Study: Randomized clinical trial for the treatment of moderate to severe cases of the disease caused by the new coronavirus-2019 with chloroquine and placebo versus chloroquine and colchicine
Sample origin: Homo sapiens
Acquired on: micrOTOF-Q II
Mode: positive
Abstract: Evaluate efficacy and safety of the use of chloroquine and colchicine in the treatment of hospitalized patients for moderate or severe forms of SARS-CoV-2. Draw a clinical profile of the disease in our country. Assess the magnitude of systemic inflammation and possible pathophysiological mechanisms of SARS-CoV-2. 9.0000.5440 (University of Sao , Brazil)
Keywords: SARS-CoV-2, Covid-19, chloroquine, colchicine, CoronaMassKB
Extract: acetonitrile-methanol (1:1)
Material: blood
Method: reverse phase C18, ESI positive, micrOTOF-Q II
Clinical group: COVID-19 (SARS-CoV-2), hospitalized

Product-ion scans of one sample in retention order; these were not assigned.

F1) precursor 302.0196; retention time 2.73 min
Peak m/z,Abundance
81.045,999
93.062,904
102.077,999
135.025,381

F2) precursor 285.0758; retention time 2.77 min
Peak m/z,Abundance
89.030,45
98.998,47
103.041,50
106.059,32
107.079,53
111.111,40
117.061,61
118.066,41
119.067,46
125.048,28
143.060,39
258.091,40
259.077,32
285.074,999

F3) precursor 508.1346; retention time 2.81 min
Peak m/z,Abundance
106.053,268
111.087,317
122.087,406
136.063,398
137.073,235
225.175,276
254.090,244
293.106,398
311.080,999
332.098,317
347.009,260
370.964,341
441.535,341
508.130,934

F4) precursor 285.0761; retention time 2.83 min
Peak m/z,Abundance
91.050,26
105.069,56
116.032,39
117.049,46
119.075,57
125.010,41
126.017,32
136.088,47
154.038,41
165.061,45
252.078,53
255.072,38
257.083,67
285.079,999

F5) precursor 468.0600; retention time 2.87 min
Peak m/z,Abundance
102.052,162
105.071,39
114.050,95
124.007,51
132.066,213
140.012,43
277.028,51
283.043,113
293.093,999
294.097,101
295.092,49
297.056,61
310.105,48
361.160,33

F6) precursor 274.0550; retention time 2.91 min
Peak m/z,Abundance
97.005,125
97.996,72
98.997,125
99.998,62
107.057,180
108.066,150
110.006,67
112.030,278
125.003,300
126.009,999
127.014,135
139.025,69
142.006,110
145.075,71

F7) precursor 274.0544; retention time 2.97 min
Peak m/z,Abundance
97.007,138
97.999,177
98.993,332
100.006,185
107.056,282
108.062,281
111.010,119
112.030,385
125.002,555
126.010,999
127.011,258
140.016,150
142.005,251
145.071,198

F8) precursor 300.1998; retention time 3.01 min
Peak m/z,Abundance
89.054,104
133.083,606
134.088,38
283.173,999
284.178,150

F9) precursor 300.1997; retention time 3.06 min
Peak m/z,Abundance
89.056,87
107.066,51
133.083,518
134.087,42
177.107,42
283.172,999
284.175,218

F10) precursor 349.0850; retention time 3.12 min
Peak m/z,Abundance
112.089,37
118.978,39
186.127,16
256.744,6
277.039,31
301.990,28
302.935,22
303.009,22
305.021,10
347.134,11
349.084,999

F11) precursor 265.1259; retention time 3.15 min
Peak m/z,Abundance
84.037,113
91.048,999
92.049,100
102.050,55
103.075,48
105.068,49
129.065,100
130.050,422
131.050,36
136.077,103
147.097,45

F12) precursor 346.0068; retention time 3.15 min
Peak m/z,Abundance
96.053,55
97.070,250
98.074,66
99.086,232
100.953,89
110.966,54
111.088,155
112.097,520
150.985,57
258.025,170
259.026,94
302.019,999
303.024,68
346.004,227

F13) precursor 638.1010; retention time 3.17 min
Peak m/z,Abundance
132.062,123
293.096,999
294.096,152
295.096,38
349.013,59

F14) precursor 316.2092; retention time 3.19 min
Peak m/z,Abundance
102.088,955
103.035,94
103.085,84
115.033,120
123.114,89
128.108,33
297.150,38
316.212,999

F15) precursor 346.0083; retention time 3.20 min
Peak m/z,Abundance
84.957,73
97.072,249
99.082,67
99.871,47
111.089,272
112.098,617
113.089,73
115.966,90
127.986,49
258.028,223
259.037,70
285.029,62
302.016,999
303.011,223

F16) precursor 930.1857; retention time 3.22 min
Peak m/z,Abundance
293.096,999
294.097,445
295.096,587
349.014,180
574.691,109
580.101,172
638.167,120
639.085,206
640.121,367
641.117,352
656.327,150
660.104,168
820.441,183
868.308,153

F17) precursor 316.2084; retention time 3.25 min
Peak m/z,Abundance
100.083,41
102.087,999
103.034,152
103.088,91
115.036,58
116.085,42
123.119,144
128.103,34
297.159,31
314.151,32

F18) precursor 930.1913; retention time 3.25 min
Peak m/z,Abundance
161.055,256
293.096,999
294.096,218
295.092,157
296.097,122
349.007,302
405.972,149
465.055,107
633.388,130
639.081,310
640.126,199
641.114,459
670.843,157
834.877,157

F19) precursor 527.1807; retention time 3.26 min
Peak m/z,Abundance
102.052,999
106.064,161
110.088,114
114.063,184
132.059,524
160.057,132
293.094,758
297.952,114
302.012,104
312.321,109
324.128,182
346.018,106
432.976,125
444.961,132

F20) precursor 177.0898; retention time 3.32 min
Peak m/z,Abundance
86.055,143
102.049,999
103.062,133
153.978,81

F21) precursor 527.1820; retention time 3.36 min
Peak m/z,Abundance
99.082,232
102.051,999
103.053,253
114.065,290
129.101,175
132.064,526
235.091,273
293.096,665
324.143,167
326.078,188
349.030,184
349.186,648
460.673,171
525.215,918

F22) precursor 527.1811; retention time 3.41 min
Peak m/z,Abundance
91.058,76
102.050,999
104.059,74
106.061,170
114.049,76
178.048,89
293.090,403
294.095,105
302.059,89
324.136,91
349.024,142
349.185,194
350.187,142
525.207,250

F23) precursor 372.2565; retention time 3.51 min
Peak m/z,Abundance
133.083,78
283.172,77
327.199,999
328.197,105
329.197,68

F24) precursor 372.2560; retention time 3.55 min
Peak m/z,Abundance
103.057,37
133.084,94
327.198,999
328.204,190
329.192,43
372.257,173

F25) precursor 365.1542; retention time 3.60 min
Peak m/z,Abundance
305.150,76
363.158,958
365.156,999

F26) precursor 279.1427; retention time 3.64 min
Peak m/z,Abundance
64.012,103
94.994,361
109.051,271
111.039,174
149.023,999

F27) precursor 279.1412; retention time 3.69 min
Peak m/z,Abundance
93.039,290
109.099,511
121.022,999
122.039,511
128.060,464
142.047,348
149.017,372
192.871,163

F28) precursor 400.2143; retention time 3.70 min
Peak m/z,Abundance
103.041,981
147.060,269
233.154,102
279.144,287
292.815,191
302.017,251
309.155,999
310.173,353
327.196,347
333.040,203
340.940,102
343.033,341
352.966,126
354.136,203

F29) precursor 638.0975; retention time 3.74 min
Peak m/z,Abundance
132.067,177
160.060,32
293.098,999
294.091,112
295.114,38
302.020,42
347.021,48
349.019,40

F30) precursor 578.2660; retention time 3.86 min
Peak m/z,Abundance
103.036,184
132.062,38
285.179,65
293.092,220
339.194,65
367.196,72
385.205,999
386.209,137
387.209,53
578.266,164

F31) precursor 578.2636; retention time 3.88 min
Peak m/z,Abundance
102.050,35
103.034,128
285.175,40
293.096,186
339.195,75
341.171,30
367.191,87
385.204,999
386.203,176
387.211,64
578.266,152

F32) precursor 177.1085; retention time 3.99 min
Peak m/z,Abundance
102.050,999
104.471,60
104.516,90
108.252,102
109.856,114
114.018,60
119.175,114

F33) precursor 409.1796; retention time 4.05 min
Peak m/z,Abundance
349.180,20
407.186,444
409.182,999

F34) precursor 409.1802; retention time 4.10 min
Peak m/z,Abundance
349.182,39
407.184,619
409.181,999

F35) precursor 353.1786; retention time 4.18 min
Peak m/z,Abundance
103.032,999
120.078,386
141.065,405
298.857,151

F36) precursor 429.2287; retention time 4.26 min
Peak m/z,Abundance
103.034,999
109.060,365
122.060,262
132.073,379
133.073,269
297.016,310
334.970,255
348.048,372
353.168,289
384.059,269
385.208,641
386.222,282
413.866,269
427.144,324

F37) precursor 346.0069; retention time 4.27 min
Peak m/z,Abundance
97.072,180
99.089,184
111.099,161
112.095,509
113.988,109
123.018,93
129.976,93
258.041,214
284.032,111
299.048,113
302.022,999
303.017,236
318.072,107
327.191,109

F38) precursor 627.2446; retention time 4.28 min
Peak m/z,Abundance
293.080,21
350.990,35
393.210,357
394.198,65
395.197,21
429.254,19
430.232,42
431.244,89
432.227,29
451.211,531
452.208,96
453.217,42
624.300,40
627.244,999

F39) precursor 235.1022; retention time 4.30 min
Peak m/z,Abundance
102.049,999
103.065,49
114.049,205
120.042,43
132.064,114
136.072,40
160.057,71

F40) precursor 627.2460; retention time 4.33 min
Peak m/z,Abundance
103.034,37
110.068,40
347.013,49
393.208,275
394.214,81
429.219,38
430.226,42
431.239,65
451.212,691
452.210,203
453.210,139
527.438,31
625.294,44
627.246,999

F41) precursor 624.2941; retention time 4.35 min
Peak m/z,Abundance
103.036,165
279.136,33
383.223,46
393.206,67
411.221,39
429.229,999
430.235,289
431.233,69
451.215,95
622.287,244
624.299,42

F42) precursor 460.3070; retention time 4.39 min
Peak m/z,Abundance
133.082,93
283.170,32
327.201,89
371.221,110
415.251,999
416.254,193
417.263,32
460.305,553

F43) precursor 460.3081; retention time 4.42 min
Peak m/z,Abundance
133.082,101
327.199,91
371.225,83
415.250,999
416.256,182
460.306,435

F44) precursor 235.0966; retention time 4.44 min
Peak m/z,Abundance
102.051,999
103.053,106
114.052,151
129.880,30
131.077,60
142.985,57

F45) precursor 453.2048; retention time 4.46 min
Peak m/z,Abundance
393.205,8
451.214,220
453.207,999

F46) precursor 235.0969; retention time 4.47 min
Peak m/z,Abundance
86.943,61
101.953,61
102.053,999
114.076,58
116.058,52
116.962,54
120.952,68
132.058,244
134.057,45
134.996,105

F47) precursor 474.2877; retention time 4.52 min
Peak m/z,Abundance
103.034,435
120.076,104
133.099,116
297.215,86
327.200,67
371.243,90
383.220,216
385.193,115
411.220,112
415.246,265
427.917,77
429.235,999
430.237,253
474.283,708

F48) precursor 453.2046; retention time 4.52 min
Peak m/z,Abundance
393.211,33
451.212,858
453.206,999

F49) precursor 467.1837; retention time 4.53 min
Peak m/z,Abundance
99.082,10
109.054,9
349.181,10
407.175,33
465.192,268
465.562,9
467.187,999

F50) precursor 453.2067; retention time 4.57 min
Peak m/z,Abundance
125.000,20
451.212,493
453.208,999

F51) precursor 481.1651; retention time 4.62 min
Peak m/z,Abundance
106.062,7
264.113,5
302.022,10
303.040,5
319.968,6
325.145,5
339.964,6
350.112,8
391.964,10
423.163,7
455.993,5
469.259,7
481.165,999

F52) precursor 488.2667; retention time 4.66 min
Peak m/z,Abundance
103.039,559
112.037,112
279.142,229
283.162,106
311.121,80
339.193,116
341.192,88
367.187,102
386.136,86
397.199,180
443.214,480
444.194,82
468.152,84
488.268,999

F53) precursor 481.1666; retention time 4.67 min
Peak m/z,Abundance
106.074,15
112.098,11
120.074,7
128.052,10
340.253,11
343.168,6
344.845,7
345.996,22
346.983,10
367.995,8
373.942,12
392.429,16
477.243,7
481.163,999

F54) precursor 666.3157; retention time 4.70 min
Peak m/z,Abundance
103.035,253
113.020,32
121.082,32
313.971,32
427.258,30
455.221,54
471.989,30
473.255,999
474.268,224
475.268,89
490.275,31
504.006,30
666.314,496

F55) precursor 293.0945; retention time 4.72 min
Peak m/z,Abundance
102.057,341
114.047,999
116.067,166
132.063,222
133.980,270
160.049,373
217.029,412
220.030,40
293.097,278

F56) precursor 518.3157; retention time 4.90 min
Peak m/z,Abundance
103.034,311
104.042,65
279.137,66
297.056,48
324.167,64
346.011,62
367.202,82
427.252,82
429.230,63
459.279,71
460.290,56
473.254,681
474.249,230
518.312,999

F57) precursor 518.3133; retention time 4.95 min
Peak m/z,Abundance
103.039,211
112.099,68
283.167,102
319.093,73
342.092,184
345.071,80
415.245,129
447.920,65
455.268,70
459.262,85
473.258,708
474.230,115
475.252,84
518.314,999

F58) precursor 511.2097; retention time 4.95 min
Peak m/z,Abundance
451.220,34
509.217,999

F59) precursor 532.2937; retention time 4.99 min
Peak m/z,Abundance
103.037,204
110.072,27
279.140,44
295.168,42
323.171,45
367.182,35
429.213,31
441.254,46
442.244,38
487.228,177
488.229,63
529.254,31
530.244,34
532.293,999

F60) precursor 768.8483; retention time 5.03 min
Peak m/z,Abundance
102.050,157
120.078,250
331.203,107
372.189,111
442.157,107
445.248,260
460.164,202
574.302,252
632.202,111
645.323,525
646.329,101
675.808,123
758.396,111
768.847,999

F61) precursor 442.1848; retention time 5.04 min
Peak m/z,Abundance
103.047,841
112.100,231
115.053,999
216.098,237
248.145,790
249.150,237
260.106,243
287.947,231
302.035,231
313.174,237
324.051,231
346.002,316
377.159,435
379.165,372

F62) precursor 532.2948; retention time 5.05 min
Peak m/z,Abundance
103.040,236
112.036,120
279.153,112
295.169,63
323.166,183
324.992,65
390.966,68
441.237,158
442.239,154
487.225,221
488.255,90
495.024,65
529.238,158
532.291,999

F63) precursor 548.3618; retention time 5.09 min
Peak m/z,Abundance
133.082,35
283.170,55
309.187,36
327.200,25
371.227,27
415.247,65
459.275,62
503.304,842
504.309,155
505.311,43
548.362,999

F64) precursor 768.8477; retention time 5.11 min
Peak m/z,Abundance
115.049,260
116.066,343
267.089,343
330.110,240
391.160,255
445.252,764
537.176,250
574.312,426
575.290,343
576.288,260
632.296,289
645.321,999
646.315,245
758.420,685

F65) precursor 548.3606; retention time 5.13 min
Peak m/z,Abundance
133.083,47
283.171,25
309.195,27
327.196,29
371.233,27
397.239,29
415.241,27
459.275,52
503.303,758
504.305,196
505.302,37
548.362,999

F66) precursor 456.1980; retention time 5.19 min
Peak m/z,Abundance
115.050,32
262.157,999
263.163,179
280.169,246
456.197,324

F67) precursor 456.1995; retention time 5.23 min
Peak m/z,Abundance
115.051,60
262.156,999
263.163,176
264.167,36
280.169,221
281.171,52
456.202,300

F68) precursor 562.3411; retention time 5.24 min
Peak m/z,Abundance
103.036,57
133.093,56
279.140,95
309.188,36
327.200,89
353.210,42
371.228,36
390.095,60
503.309,80
517.284,468
517.479,34
518.282,76
519.303,32
562.341,999

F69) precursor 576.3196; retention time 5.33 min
Peak m/z,Abundance
103.035,224
323.162,40
341.194,36
367.178,68
368.198,35
374.043,40
419.030,31
429.217,22
475.928,22
485.252,69
486.256,32
531.257,108
532.261,28
576.318,999

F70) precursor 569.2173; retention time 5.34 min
Peak m/z,Abundance
274.994,9
279.109,8
281.960,9
296.933,7
320.923,7
337.236,8
346.000,19
415.882,8
450.881,9
459.977,9
471.931,7
544.462,11
566.267,9
569.218,999

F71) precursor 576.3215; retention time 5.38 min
Peak m/z,Abundance
102.051,51
103.031,240
279.138,115
323.177,78
329.997,56
341.164,53
346.046,93
351.939,49
367.221,55
411.236,69
485.241,263
531.261,167
547.321,80
576.320,999

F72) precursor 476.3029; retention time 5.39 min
Peak m/z,Abundance
112.094,137
115.971,145
133.080,273
283.157,151
302.140,142
309.186,381
311.190,125
342.978,120
346.011,285
358.133,125
459.274,999
459.417,288
460.285,222
461.274,199

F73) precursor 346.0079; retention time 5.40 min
Peak m/z,Abundance
97.070,468
111.089,357
112.099,849
156.011,381
164.966,169
172.016,236
259.021,164
275.152,193
299.139,198
302.020,999
303.014,536
313.193,241
343.028,193
344.118,405

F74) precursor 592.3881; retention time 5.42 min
Peak m/z,Abundance
133.085,30
309.197,19
327.211,18
353.224,18
441.261,19
459.265,26
503.296,19
547.330,519
548.335,165
549.342,21
592.386,999

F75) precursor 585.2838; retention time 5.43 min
Peak m/z,Abundance
584.731,6
585.286,999

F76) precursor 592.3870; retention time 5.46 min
Peak m/z,Abundance
133.082,21
309.187,35
353.226,32
459.274,19
503.301,19
547.329,510
548.331,128
549.326,22
592.387,999

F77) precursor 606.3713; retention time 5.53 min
Peak m/z,Abundance
98.092,81
116.084,42
158.116,85
346.021,30
517.279,33
543.312,27
547.334,80
548.334,34
556.324,37
561.307,214
562.312,102
574.352,135
575.357,51
606.367,999

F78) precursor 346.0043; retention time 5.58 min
Peak m/z,Abundance
97.069,138
105.026,154
112.095,999
126.130,147
156.079,144
258.023,439
273.042,128
285.022,157
286.053,122
302.019,964
303.016,189
304.020,157
344.090,349
346.008,144

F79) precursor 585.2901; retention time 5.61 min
Peak m/z,Abundance
107.050,34
116.058,32
139.045,37
309.026,28
330.058,26
340.997,26
384.856,29
393.024,30
396.059,32
461.879,26
518.753,38
525.311,91
583.289,671
585.289,999

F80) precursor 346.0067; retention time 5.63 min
Peak m/z,Abundance
95.066,289
97.074,506
112.099,559
136.126,315
139.110,342
229.987,361
277.042,263
284.034,401
288.144,296
302.019,999
310.932,269
320.019,407
328.101,289
344.110,361

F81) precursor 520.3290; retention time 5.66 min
Peak m/z,Abundance
109.040,511
297.060,245
299.063,288
302.014,148
325.058,169
327.056,266
342.080,294
344.076,151
345.078,515
347.077,190
503.296,999
504.309,208
518.107,738
520.334,181

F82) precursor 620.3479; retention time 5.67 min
Peak m/z,Abundance
103.062,90
191.107,49
341.170,45
367.186,56
376.992,48
429.972,75
447.078,51
514.923,54
555.306,49
575.279,167
576.284,54
591.360,74
592.988,49
620.348,999

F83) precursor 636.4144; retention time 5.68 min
Peak m/z,Abundance
309.193,19
327.191,14
353.218,20
441.263,11
503.298,12
547.324,22
591.355,329
592.359,106
593.357,27
636.414,999

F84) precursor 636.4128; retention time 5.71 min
Peak m/z,Abundance
133.084,32
309.194,18
371.226,13
397.239,15
441.261,12
459.279,11
485.297,17
503.311,24
547.338,20
591.358,357
592.365,102
593.363,35
636.413,999

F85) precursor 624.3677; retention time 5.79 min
Peak m/z,Abundance
103.036,630
104.039,45
133.084,140
279.141,55
309.187,53
323.166,74
367.193,57
559.328,46
569.308,40
605.336,999
606.337,465
607.339,127
622.363,947
624.367,120

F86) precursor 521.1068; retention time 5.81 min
Peak m/z,Abundance
109.045,258
110.042,39
123.022,60
297.050,40
299.074,42
315.076,98
345.076,417
346.077,51
347.075,118
353.202,38
503.301,133
505.305,41
519.103,45
521.109,999

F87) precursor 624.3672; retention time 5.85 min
Peak m/z,Abundance
103.036,492
133.085,80
279.143,58
309.192,52
323.171,67
353.216,36
367.189,48
559.335,61
587.327,42
605.333,999
606.339,393
607.337,121
622.361,824
624.372,112

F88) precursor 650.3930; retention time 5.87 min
Peak m/z,Abundance
133.079,72
265.146,75
326.170,85
367.162,82
384.995,71
461.712,75
493.159,75
591.387,153
605.333,292
607.334,98
635.376,557
635.551,135
636.377,98
650.393,999

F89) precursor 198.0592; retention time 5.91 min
Peak m/z,Abundance
49.945,187
93.050,437
109.926,135
114.972,500
121.036,520
128.943,999
140.026,239
147.078,156
170.062,333

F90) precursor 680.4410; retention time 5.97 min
Peak m/z,Abundance
110.063,14
133.086,10
309.193,17
327.188,13
353.220,13
397.254,9
398.229,14
485.301,10
547.339,12
591.343,14
635.384,212
636.388,59
637.379,11
680.439,999

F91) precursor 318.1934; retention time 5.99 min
Peak m/z,Abundance
89.053,206
90.920,48
100.041,88
103.033,148
107.066,133
133.081,999
134.101,96
151.100,123
177.111,113
178.111,101
283.170,294
284.170,78
301.161,98
307.182,98
